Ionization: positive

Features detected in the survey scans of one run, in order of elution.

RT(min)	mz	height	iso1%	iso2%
17.03	1038.916	5.8e1	-	-
17.04	688.671	1.9e2	51	-
17.04	643.571	1.8e2	-	-
17.04	692.690	1.5e2	-	-
17.04	460.388	1.4e2	-	-
17.04	655.571	1.4e2	-	-
17.04	403.307	1.3e2	-	-
17.04	483.387	1.3e2	-	-
17.04	710.648	1.2e2	-	-
17.04	509.372	1.1e2	-	-
17.04	369.324	9.9e1	-	-
17.04	412.394	9.7e1	-	-
17.04	616.470	9.0e1	-	-
17.04	458.375	8.6e1	-	-
17.04	720.733	8.4e1	-	-
17.04	731.577	8.3e1	-	-
17.04	789.621	8.2e1	-	-
17.04	485.492	8.0e1	-	-
17.04	715.591	7.9e1	-	-
17.04	745.589	7.8e1	-	-
17.04	717.565	7.6e1	-	-
17.04	718.575	7.5e1	-	-
17.04	716.559	6.9e1	-	-
17.04	834.648	6.8e1	-	-
17.04	1026.896	5.2e1	-	-
17.05	543.456	2.0e2	-	-
17.05	437.387	1.9e2	-	-
17.05	671.588	1.8e2	-	-
17.05	514.439	1.5e2	-	-
17.05	425.388	1.5e2	-	-
17.05	758.222	1.5e2	78	-
17.05	395.344	1.5e2	-	-
17.05	555.568	1.4e2	-	-
17.05	486.406	1.4e2	-	-
17.05	541.550	1.4e2	-	-
17.05	540.440	1.2e2	-	-
17.05	446.368	1.2e2	-	-
17.05	553.452	1.1e2	-	-
17.05	666.580	1.1e2	-	-
17.05	595.482	9.4e1	-	-
17.05	511.395	8.1e1	-	-
17.06	439.401	2.0e2	-	-
17.06	583.601	1.7e2	-	-
17.06	568.473	1.7e2	-	-
17.06	527.541	1.4e2	-	-
17.06	381.325	1.4e2	-	-
17.06	460.393	1.4e2	-	-
17.06	680.699	1.3e2	-	-
17.06	443.343	1.2e2	-	-
17.06	411.365	1.2e2	-	-
17.06	403.312	1.1e2	-	-
17.06	500.517	8.8e1	-	-
17.06	742.604	8.3e1	-	-
17.06	422.377	1.6e2	-	-
17.06	663.659	1.4e2	-	-
17.06	435.373	1.4e2	-	-
17.06	726.649	1.4e2	-	-
17.06	513.524	1.2e2	-	-
17.06	457.357	1.1e2	-	-
17.06	367.311	1.1e2	-	-
17.06	584.611	1.1e2	-	-
17.06	705.538	9.2e1	-	-
17.06	354.300	8.8e1	-	-
17.06	273.174	8.3e1	-	-
17.07	668.611	1.9e2	-	-
17.07	690.680	1.9e2	44	-
17.07	617.584	1.8e2	-	-
17.07	459.369	1.7e2	-	-
17.07	639.538	1.3e2	-	-
17.07	471.374	1.2e2	-	-
17.07	716.698	1.2e2	-	-
17.07	695.580	1.1e2	-	-
17.07	368.321	8.8e1	-	-
17.07	694.711	8.2e1	-	-
17.07	631.485	7.1e1	-	-
17.08	513.418	1.8e2	-	-
17.08	583.484	1.6e2	-	-
17.08	699.612	1.5e2	-	-
17.08	541.559	1.3e2	-	-
17.08	514.535	1.1e2	-	-
17.08	689.667	1.1e2	-	-
17.08	653.673	1.1e2	-	-
17.08	746.573	1.0e2	-	-
17.08	371.326	1.0e2	-	-
17.08	432.360	8.4e1	-	-
17.08	746.739	5.8e1	-	-
17.09	473.381	1.9e2	-	-
17.09	448.391	1.7e2	-	-
17.09	455.428	1.7e2	-	-
17.09	411.367	1.2e2	-	-
17.09	472.393	1.1e2	-	-
17.09	427.402	8.9e1	-	-
17.09	384.355	7.8e1	-	-
17.09	414.404	7.1e1	-	-
17.09	1042.920	7.0e1	-	-
17.09	719.541	6.4e1	-	-
17.09	442.347	5.4e1	-	-
17.10	405.324	1.5e2	-	-
17.10	499.411	1.4e2	-	-
17.10	598.631	1.1e2	-	-
